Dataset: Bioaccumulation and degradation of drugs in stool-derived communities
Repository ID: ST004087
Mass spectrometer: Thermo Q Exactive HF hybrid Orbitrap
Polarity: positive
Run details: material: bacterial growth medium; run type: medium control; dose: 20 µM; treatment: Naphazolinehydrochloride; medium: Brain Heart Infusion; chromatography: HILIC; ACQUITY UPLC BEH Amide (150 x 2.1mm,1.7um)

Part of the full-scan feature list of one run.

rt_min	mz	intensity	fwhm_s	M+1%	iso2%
1.00	228.0862	6.1e5	2	-	-
1.00	60.5378	5.5e5	10	-	-
1.00	213.9796	4.3e6	6	-	-
1.00	169.0793	2.1e6	7	-	-
1.00	287.2078	1.5e6	6	-	-
1.00	209.1075	1.4e6	8	-	-
1.00	174.0762	7.9e5	6	-	-
1.00	413.1117	7.2e5	3	-	-
1.00	233.0592	6.4e5	5	-	-
1.00	152.0627	6.0e5	7	-	-
1.00	265.1176	5.4e5	7	-	-
1.00	368.1583	4.6e5	6	-	-
1.00	119.0897	4.6e5	2	-	-
1.01	257.1497	2.2e6	10	-	-
1.01	265.1911	1.2e6	5	-	-
1.01	268.1181	6.3e5	4	-	-
1.02	357.0378	2.4e6	5	-	-
1.02	298.1162	1.3e6	4	-	-
1.02	231.9901	1.2e6	6	-	-
1.02	70.0656	5.8e5	7	-	-
1.02	373.2446	5.8e5	8	-	-
1.02	196.1638	5.1e5	4	-	-
1.02	128.0628	4.9e5	5	-	-
1.02	243.1130	4.5e5	8	-	-
1.02	212.1142	2.2e6	6	-	-
1.02	115.0551	1.2e6	3	-	-
1.02	345.1658	9.1e5	8	-	-
1.02	89.5072	6.6e5	3	-	-
1.02	146.0812	6.3e5	9	-	-
1.02	223.1076	5.8e5	9	-	-
1.03	146.1175	1.8e6	5	-	-
1.03	277.1182	1.8e6	5	-	-
1.03	184.0966	1.1e6	5	-	-
1.03	236.1004	1.0e6	5	-	-
1.03	291.9936	8.7e5	6	-	-
1.03	378.2010	6.7e5	8	-	-
1.03	283.1291	6.6e5	5	-	-
1.03	144.0656	6.5e5	10	-	-
1.03	257.0064	5.5e5	4	-	-
1.03	199.0864	5.4e5	4	-	-
1.03	142.0863	3.5e5	5	-	-
1.04	140.0707	2.3e6	16	-	-
1.04	352.1844	1.6e6	8	-	-
1.04	139.0502	1.6e6	4	-	-
1.04	188.0918	9.1e5	3	-	-
1.04	210.2606	7.7e5	6	-	-
1.04	314.2072	4.9e5	4	-	-
1.04	197.0920	3.0e6	8	-	-
1.04	205.0976	6.3e5	2	-	-
1.04	141.0669	4.8e5	2	-	-
1.04	139.0867	4.7e5	9	-	-
1.04	455.1223	4.1e5	3	-	-
1.04	127.0868	3.9e5	4	-	-
1.05	465.1065	7.9e5	3	-	-
1.05	289.1757	7.6e5	12	-	-
1.05	165.1023	6.1e5	23	-	-
1.05	522.1646	5.8e5	3	-	-
1.06	245.1495	2.3e6	10	-	-
1.06	449.2371	2.0e6	7	-	-
1.06	217.1183	6.7e5	9	-	-
1.06	262.0936	4.2e5	4	-	-
1.06	507.1176	1.7e6	3	26	-
1.06	249.0846	1.6e6	3	-	-
1.06	202.1074	5.9e5	5	-	-
1.06	364.1848	5.6e5	6	-	-
1.06	154.0499	5.4e5	5	-	-
1.06	281.0223	4.7e5	4	-	-
1.06	164.1264	4.3e5	5	-	-
1.06	185.0710	4.2e5	4	-	-
1.06	374.2287	3.9e5	8	-	-
1.07	322.0485	4.2e6	5	16	-
1.07	453.1983	3.4e6	3	28	-
1.07	109.0763	2.2e6	18	-	-
1.07	440.2144	1.7e6	4	17	-
1.07	363.0751	1.1e6	5	-	-
1.07	167.0815	4.6e5	10	-	-
1.07	267.1337	4.5e5	3	-	-
1.07	338.3420	4.2e5	4	-	-
1.07	568.2983	4.0e5	1	-	-
1.07	251.1853	3.9e5	4	-	-
1.07	79.0350	3.7e5	3	-	-
1.07	199.1272	3.6e5	6	-	-
1.07	648.3276	3.3e5	5	-	-
1.08	541.1049	7.9e5	4	-	-
1.08	240.1344	5.4e5	5	-	-
1.08	222.0797	4.9e5	4	-	-
1.08	472.1862	4.0e5	4	-	-
1.08	572.3079	3.4e5	5	-	-
1.08	141.9834	3.3e5	17	-	-
1.08	186.1238	1.8e6	7	17	-
1.08	229.0644	8.7e5	7	-	-
1.08	138.0914	7.9e5	23	-	-
1.08	258.1335	6.7e5	14	-	-
1.09	163.1230	3.3e6	8	-	-
1.09	261.0904	2.9e6	5	-	-
1.09	438.1985	2.3e6	4	24	-
1.09	460.1805	7.7e5	4	-	-
1.09	243.1486	7.6e5	5	-	-
1.09	158.1289	5.9e5	6	-	-
1.09	509.1332	5.0e5	4	-	-
